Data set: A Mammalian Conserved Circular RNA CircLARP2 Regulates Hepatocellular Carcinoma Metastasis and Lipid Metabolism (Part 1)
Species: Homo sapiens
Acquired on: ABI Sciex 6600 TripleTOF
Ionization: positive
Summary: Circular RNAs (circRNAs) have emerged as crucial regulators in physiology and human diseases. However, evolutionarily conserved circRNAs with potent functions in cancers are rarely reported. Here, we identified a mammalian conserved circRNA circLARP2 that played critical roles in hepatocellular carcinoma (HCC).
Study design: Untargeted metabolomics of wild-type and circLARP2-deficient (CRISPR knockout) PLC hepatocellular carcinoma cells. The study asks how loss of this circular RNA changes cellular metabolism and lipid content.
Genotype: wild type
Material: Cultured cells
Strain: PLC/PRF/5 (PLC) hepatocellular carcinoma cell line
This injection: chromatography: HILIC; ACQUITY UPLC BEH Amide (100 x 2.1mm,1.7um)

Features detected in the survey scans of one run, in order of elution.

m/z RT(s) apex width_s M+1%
198.062 225 1.1e4 7 -
147.043 225 1.0e4 4 -
277.118 225 9.0e3 4 -
196.063 225 9.0e3 4 -
231.168 225 8.8e3 4 -
188.037 225 6.2e3 4 -
166.085 225 6.0e3 5 -
249.089 225 5.8e3 9 -
207.060 225 4.4e3 4 -
118.063 225 4.3e3 4 -
280.097 225 4.2e3 2 -
249.125 225 3.9e3 5 -
120.080 225 3.9e3 5 -
102.037 225 3.8e3 4 -
217.154 225 3.7e3 4 -
232.060 225 3.4e3 4 -
162.021 225 3.4e3 4 -
250.032 225 3.3e3 4 -
107.048 225 3.3e3 8 -
313.117 225 3.2e3 4 -
102.054 225 2.5e3 5 -
126.021 225 2.4e3 4 -
445.158 225 2.3e3 3 -
203.047 226 2.0e4 4 10
267.133 226 1.0e4 4 18
197.127 226 9.6e3 5 11
132.100 226 8.6e3 5 -
281.149 226 7.4e3 4 17
118.065 226 4.6e3 6 -
95.049 226 3.2e3 4 -
229.063 226 3.1e3 4 -
272.067 226 2.7e3 5 -
198.060 226 8.7e3 7 -
235.018 226 7.9e3 5 -
169.059 226 5.2e3 4 -
152.056 226 3.7e3 8 -
245.059 226 2.8e3 5 -
246.073 226 2.8e3 4 -
215.047 227 1.2e4 3 12
184.072 227 6.6e3 4 -
